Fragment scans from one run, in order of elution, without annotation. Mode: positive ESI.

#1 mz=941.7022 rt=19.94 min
Intense, 30-100%: 941.6998 | Moderate, 5-30%: 335.2196 277.2124 905.6787 629.4705 685.4630 425.2073 685.3640 122.0344 643.5301 | Faint, 0-5%: 593.5068

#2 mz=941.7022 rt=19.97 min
Intense, 30-100%: 941.6998 461.3571 | Moderate, 5-30%: 160.0483 551.4949 183.1394 629.4705 685.4750 637.4755 199.1332 375.2570 320.2230 335.2174 685.3685 | Faint, 0-5%: 593.5172

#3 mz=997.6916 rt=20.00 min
Intense, 30-100%: 997.6905 | Moderate, 5-30%: 632.4925 151.1093 631.4925 552.5052 166.1280 | Faint, 0-5%: 245.1925 107.0485 685.4998 413.1893 295.2359

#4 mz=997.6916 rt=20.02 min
Intense, 30-100%: 997.6907 | Moderate, 5-30%: 685.4696 727.3087 335.2173 423.4198 179.0640 278.2181 152.1523 497.2376 235.1018 255.2070 531.3620 155.1104 | Faint, 0-5%: 380.2934 787.5753

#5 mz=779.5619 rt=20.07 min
Intense, 30-100%: 779.5590 | Moderate, 5-30%: 137.0600 365.1905 191.0660 257.1527 295.2302 | Faint, 0-5%: 107.0919 468.3346

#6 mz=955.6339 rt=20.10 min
Intense, 30-100%: 955.6271 | Moderate, 5-30%: 590.4886 113.0952 277.2179 162.1374 613.5514 643.4512 291.2317 211.1340 793.5241 314.1630 | Faint, 0-5%: 314.2747 699.3909 915.2980 347.0938 349.2170 590.9677

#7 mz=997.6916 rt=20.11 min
Intense, 30-100%: 997.6928 | Moderate, 5-30%: 815.5776 166.1310 685.4547 809.5244 979.7440 352.2526 792.5895

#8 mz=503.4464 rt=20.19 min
Intense, 30-100%: 503.4409 139.0367 265.1774 | Moderate, 5-30%: 131.0820 227.1450 167.1405 149.1311 195.1026 224.1034 364.3124 111.0484 125.0612 | Faint, 0-5%: 139.0630 209.1646

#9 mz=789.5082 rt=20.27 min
Intense, 30-100%: 789.5079 533.2673 | Moderate, 5-30%: 301.2122 145.0983 149.1312 107.0848 313.2704 202.9911 328.3159 578.5281 | Faint, 0-5%: 702.5726 511.2886 159.9731 207.1839 339.2943 609.5677

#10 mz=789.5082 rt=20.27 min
Intense, 30-100%: 789.5068 533.2681 279.0449 | Moderate, 5-30%: 140.9916 109.0649 165.0502 631.5884 104.9927 221.0031 455.2040 118.9703 125.0999 515.2518 339.2932 116.9919 253.1401 335.1793 | Faint, 0-5%: 561.4278 314.2809

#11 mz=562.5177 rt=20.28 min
Intense, 30-100%: 306.2779 181.1437 | Moderate, 5-30%: 307.2623 222.1809 282.2774 156.1009 105.0695 137.1310 113.0584 135.1150 | Faint, 0-5%: 429.1945 159.1146

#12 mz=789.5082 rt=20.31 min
Intense, 30-100%: 789.5063 533.2698 | Moderate, 5-30%: 149.1313 171.1140 137.1310 473.2430 201.1678 315.1886 391.3149 313.1236 104.9915 279.0455 175.0298 770.6594 327.2914 365.2762 576.5017 221.1315 429.3612 263.1854 | Faint, 0-5%: 489.2856 591.4979

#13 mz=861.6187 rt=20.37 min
Intense, 30-100%: 861.6167 | Moderate, 5-30%: 181.0960 369.2713 245.1838 563.4946 561.3420 | Faint, 0-5%: 468.4233 229.0717

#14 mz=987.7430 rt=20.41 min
Intense, 30-100%: 987.7415 353.2307 | Moderate, 5-30%: 102.0894 139.1085 657.5104 335.2173 242.1996 536.3613 | Faint, 0-5%: 689.4973 951.7904 121.1032 773.5327

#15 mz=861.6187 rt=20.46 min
Intense, 30-100%: 861.6230 | Moderate, 5-30%: 121.0996 636.5942 803.5866 164.1142 123.1158 | Faint, 0-5%: 587.5024 359.2688

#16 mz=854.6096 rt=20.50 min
Intense, 30-100%: 854.6072 | Moderate, 5-30%: 123.0397 277.2121 | Faint, 0-5%: 247.1693

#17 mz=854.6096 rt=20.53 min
Intense, 30-100%: 854.6069 185.1332 123.1164 213.1261 161.1296 | Moderate, 5-30%: 277.1891 214.1088 307.1662 818.6214 520.2390 276.2344 836.6126

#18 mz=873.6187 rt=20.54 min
Intense, 30-100%: 873.6160 | Moderate, 5-30%: 573.4842 195.1241 165.0919 | Faint, 0-5%: 429.3736 212.0797 411.2024 693.6430

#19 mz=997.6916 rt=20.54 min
Intense, 30-100%: 997.6901 | Moderate, 5-30%: 171.1171 111.0819 296.2305 335.2276 | Faint, 0-5%: 341.0148 277.2175 685.4636

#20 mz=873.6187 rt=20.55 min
Intense, 30-100%: 873.6182 | Moderate, 5-30%: 243.1223 210.9937 265.2562 165.0896 577.5074 573.4842 120.0858 325.0292 483.2911 | Faint, 0-5%: 351.2541 803.9689

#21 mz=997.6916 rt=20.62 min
Intense, 30-100%: 997.6924 | Moderate, 5-30%: 356.0664 685.4545 631.4930 129.0788 606.4395 325.1352 308.1212 178.9936 | Faint, 0-5%: 342.3181

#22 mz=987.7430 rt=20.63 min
Intense, 30-100%: 987.7454 | Moderate, 5-30%: 158.0808 779.5625 511.2821 237.1099 575.1408 236.0783 657.4968 295.2181 170.9637 | Faint, 0-5%: 639.4926

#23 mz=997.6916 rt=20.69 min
Intense, 30-100%: 997.6902 | Moderate, 5-30%: 685.4638 135.1143 301.1464 717.4813 | Faint, 0-5%: 564.5120 509.3908

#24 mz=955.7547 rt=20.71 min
Intense, 30-100%: 955.7519 149.1314 | Moderate, 5-30%: 791.5387 221.1117 657.5049 607.4872 478.3936 342.3061 409.1314 378.1610 | Faint, 0-5%: 335.2127

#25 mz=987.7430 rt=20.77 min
Intense, 30-100%: 987.7413 | Moderate, 5-30%: 310.2672 703.4747 295.2241 421.3097 123.0435 705.4726 | Faint, 0-5%: 393.1635 121.1076

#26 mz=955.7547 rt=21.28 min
Intense, 30-100%: 955.7540 | Moderate, 5-30%: 179.1797 643.5213 767.5339 177.0573 313.2706 165.1299 699.4460 269.2283 125.1335 | Faint, 0-5%: 805.5479 590.4980 277.2178 321.2446 657.5101 658.6558 351.2477

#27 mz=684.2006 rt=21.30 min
Intense, 30-100%: 341.0149 147.0654 355.0677 | Moderate, 5-30%: 121.1029 268.1231 123.0781 221.0833 207.0325 271.2695 281.0517 133.1005 | Faint, 0-5%: 125.0583

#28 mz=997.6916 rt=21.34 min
Intense, 30-100%: 997.6926 | Moderate, 5-30%: 171.1185 335.2173 | Faint, 0-5%: 700.3931 685.4636

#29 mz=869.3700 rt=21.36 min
Intense, 30-100%: 119.0839 109.1014 213.1081 365.2348 359.1378 341.1300 | Moderate, 5-30%: 263.0818 458.2027 633.2144 277.1547 395.2433 459.2166 796.7802 673.2474 175.0897 437.0929 381.2982 451.3188 613.4750 869.3755 | Faint, 0-5%: 336.3060 851.8146

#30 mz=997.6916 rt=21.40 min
Intense, 30-100%: 997.6926 | Moderate, 5-30%: 148.1196 125.0953 105.0698 852.4661 685.4650 297.1709 429.2519 645.4785 473.1225 587.4746 277.2178 | Faint, 0-5%: 979.7870 595.2791

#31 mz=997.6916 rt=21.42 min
Intense, 30-100%: 997.6884 | Moderate, 5-30%: 139.1096 889.6241 221.0980 685.4691 170.1250 278.2203 685.9267 509.3840

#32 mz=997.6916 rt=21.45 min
Intense, 30-100%: 997.6893 | Moderate, 5-30%: 685.4545 355.0612 183.1394 426.2563 121.1023 450.3336 369.2590 989.1378 | Faint, 0-5%: 663.6365 912.6526

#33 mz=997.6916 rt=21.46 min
Intense, 30-100%: 997.6883 | Moderate, 5-30%: 685.4636 147.1120 199.1527 663.6431 432.1979 | Faint, 0-5%: 671.4791 123.1164

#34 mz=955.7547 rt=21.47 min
Intense, 30-100%: 955.7547 | Moderate, 5-30%: 119.0841 166.1310 277.2155 526.4240 469.2130 | Faint, 0-5%: 643.5295

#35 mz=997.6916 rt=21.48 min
Intense, 30-100%: 997.6898 | Moderate, 5-30%: 269.1328 207.0962 157.1019 295.2246 351.2477 685.4715 335.2195 | Faint, 0-5%: 854.6654

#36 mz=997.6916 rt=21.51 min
Intense, 30-100%: 997.6920 | Moderate, 5-30%: 685.4629 125.0844 457.2352 107.0849 961.7348 649.4899 | Faint, 0-5%: 632.4925 793.4755 221.1107

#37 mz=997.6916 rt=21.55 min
Intense, 30-100%: 997.6911 | Moderate, 5-30%: 685.4636 137.1340 295.2317 221.0835 135.1178 539.4563 540.3954 277.2121 | Faint, 0-5%: 473.3182 190.1199

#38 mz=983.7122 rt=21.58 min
Intense, 30-100%: 983.7094 | Moderate, 5-30%: 671.4875 371.1207 352.2591

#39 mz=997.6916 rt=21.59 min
Intense, 30-100%: 997.6857 685.4649 | Moderate, 5-30%: 121.0614 627.4511 669.4526 107.0884 828.6121 149.1311 638.3925 243.2077 753.4052 741.4304 | Faint, 0-5%: 115.0740 929.6397

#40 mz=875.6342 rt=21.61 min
Intense, 30-100%: 875.6309 | Moderate, 5-30%: 578.5289 297.3365 584.3224 593.5510 | Faint, 0-5%: 313.2710

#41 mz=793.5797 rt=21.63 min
Intense, 30-100%: 793.5745 | Moderate, 5-30%: 537.3331 115.0737 281.1870 519.2849 565.4077 107.0883 497.3070 | Faint, 0-5%: 191.1794 323.2491

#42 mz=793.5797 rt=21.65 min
Intense, 30-100%: 793.5778 | Moderate, 5-30%: 537.3281 497.3095 130.1065 243.0864 169.1569 156.1091 281.2444 411.1534 456.2142 130.1575 537.3940 775.6501 407.1464 | Faint, 0-5%: 712.4156 525.3358 538.1562

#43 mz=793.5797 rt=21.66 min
Intense, 30-100%: 793.5792 | Moderate, 5-30%: 497.3087 185.0439 599.4363 525.3375 130.1575 408.1794 523.3267 509.3050 125.0960 439.2148 563.5088 243.0860 437.1957 537.3356 385.1299

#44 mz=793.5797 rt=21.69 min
Intense, 30-100%: 793.5858 | Moderate, 5-30%: 198.9720 497.3048 523.3265 537.3393 123.1149 353.3097 325.1664 | Faint, 0-5%: 509.3127 430.2143 109.0976 130.1601 495.2947 285.1277

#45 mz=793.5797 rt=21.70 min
Intense, 30-100%: 793.5768 | Moderate, 5-30%: 270.0582 537.3305 511.3151 263.1277 185.0402 708.4533 499.4446 | Faint, 0-5%: 247.1638

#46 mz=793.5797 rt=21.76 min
Intense, 30-100%: 793.5800 | Moderate, 5-30%: 123.0405 139.1097 661.3942 465.3191 627.3922 455.2179 206.1955 497.2997 130.1575 693.4759 143.0832 523.3267 | Faint, 0-5%: 661.4253

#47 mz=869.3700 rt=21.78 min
Intense, 30-100%: 119.0841 | Moderate, 5-30%: 263.0824 161.0948 143.0847 673.2540 539.1753 359.1341 395.2325 314.2686 215.0470 | Faint, 0-5%: 869.3759 751.2905

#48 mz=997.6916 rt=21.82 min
Intense, 30-100%: 997.6931 685.4658 140.1149 | Moderate, 5-30%: 139.0770 336.2628 335.2144 837.6027 148.1197 147.1157 536.3967 631.4981 671.4701 201.1701 671.6374 | Faint, 0-5%: 113.0984 961.7776

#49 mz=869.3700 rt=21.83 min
Intense, 30-100%: 119.0843 395.2362 131.0860 | Moderate, 5-30%: 633.2123 308.0964 341.1284 352.1811 313.2766 751.2907 167.1373 245.1461 381.3129 791.3053 283.0239 188.1560 362.1973 277.1581 275.1266 707.6326 673.2360 | Faint, 0-5%: 197.0846

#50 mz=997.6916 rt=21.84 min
Intense, 30-100%: 997.6860 | Moderate, 5-30%: 245.2226 533.1635 507.3631 685.4642 117.0703 893.4642 121.0999 369.2250 231.2062 | Faint, 0-5%: 259.2101

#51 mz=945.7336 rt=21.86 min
Intense, 30-100%: 945.7293 | Moderate, 5-30%: 335.2174 518.3089 503.2531 781.4169 104.9596 788.6241 561.3715 | Faint, 0-5%: 248.8625 689.4928

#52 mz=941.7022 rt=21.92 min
Intense, 30-100%: 941.7024 | Moderate, 5-30%: 149.1314 151.1093 349.1967 105.0695 685.4643 314.2747 230.9953 760.5389 335.2173 629.4698 618.4084 557.3885 | Faint, 0-5%: 142.9400 590.4893 122.1046 121.1032 105.0804 611.4702 856.5802 162.1360

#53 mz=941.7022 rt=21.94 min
Intense, 30-100%: 941.6987 | Moderate, 5-30%: 685.4643 335.2174 314.2768 629.4921 643.4512 295.2241 185.1164 | Faint, 0-5%: 133.1021 334.2069 593.5208

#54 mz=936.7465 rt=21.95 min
Intense, 30-100%: 165.1264 239.1425 215.1435 291.1928 347.2235 295.2241 177.1291 273.1842 | Moderate, 5-30%: 495.2886 286.1823 277.2178 115.0369 259.2066 169.1254 131.0860 109.0998 109.0650 127.0784 850.4687 161.1339 675.4805 153.1275

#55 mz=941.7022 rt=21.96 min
Intense, 30-100%: 941.7029 | Moderate, 5-30%: 349.1938 117.0902 335.2169 423.2725 102.1278 139.1117 590.4808 282.2494 905.5018 116.0816 589.4761 659.5284 | Faint, 0-5%: 653.3869

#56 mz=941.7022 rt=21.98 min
Intense, 30-100%: 941.7023 | Moderate, 5-30%: 349.1976 121.1002 151.0965 629.4790 175.1488 259.2045 165.1662 335.2169 643.4456 301.0801 813.5843 | Faint, 0-5%: 263.2443 367.2480 593.5090 681.4191 685.4634

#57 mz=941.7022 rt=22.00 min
Intense, 30-100%: 941.7013 | Moderate, 5-30%: 349.1970 335.2173 643.4512 179.1473 263.2331 | Faint, 0-5%: 245.2272 657.5059 905.6683 397.2528 381.3471

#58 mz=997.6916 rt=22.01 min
Intense, 30-100%: 997.6862 | Moderate, 5-30%: 198.9720 121.0968 335.2183 212.1552 138.0607 241.1945 295.2313 685.4570 600.5073 | Faint, 0-5%: 197.0797 121.1108

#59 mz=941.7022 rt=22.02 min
Intense, 30-100%: 941.6984 | Moderate, 5-30%: 349.1968 643.4512 685.4606 219.0896 594.5118 601.4018 629.4705 351.2538 277.2065 155.1068 146.1027 193.1586 | Faint, 0-5%: 133.1004 369.2609 587.3096 813.6551 335.2173 367.2149

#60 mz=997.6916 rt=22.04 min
Intense, 30-100%: 997.6904 | Moderate, 5-30%: 608.4930 341.3015 189.1243 277.2177 140.0800 671.5597 337.2712 861.4733 198.1587 961.7966 | Faint, 0-5%: 222.1603 614.4815 632.5012 251.1596 685.4681 329.0184 176.1522 113.1058 346.3406

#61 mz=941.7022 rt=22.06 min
Intense, 30-100%: 941.7010 349.1970 | Moderate, 5-30%: 162.1008 282.2549 113.0948 174.1348 314.2707 296.2288 519.4026 143.0847 629.4791 321.2322 594.5109 355.2827 643.4512 448.2815 | Faint, 0-5%: 675.4355 632.5273 123.1138 608.4930 774.2812 184.9357

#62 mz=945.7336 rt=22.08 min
Intense, 30-100%: 945.7340 | Moderate, 5-30%: 182.1256 569.4103 518.4034 629.4729 630.4775 151.1475 379.2836 689.4882 633.5015 | Faint, 0-5%: 609.3290

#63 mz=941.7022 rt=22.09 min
Intense, 30-100%: 941.6995 | Moderate, 5-30%: 335.2161 235.1709 643.4487 424.3380 355.2827 250.2219 397.1839 594.5118 173.1187 593.5175 603.2109 895.6941 | Faint, 0-5%: 831.9733 633.0230 100.0837 695.5656 321.2373 783.4769 827.5775

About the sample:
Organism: Oldenlandia diffusa
MS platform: 6545 Q-TOF LC/MS
Preparation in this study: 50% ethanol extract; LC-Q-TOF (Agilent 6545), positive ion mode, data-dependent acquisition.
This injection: material: herbal medicine (traditional Chinese medicine) extract; extract: 50% ethanol
Study: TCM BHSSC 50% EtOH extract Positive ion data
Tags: TCM, 50% EtOH extract
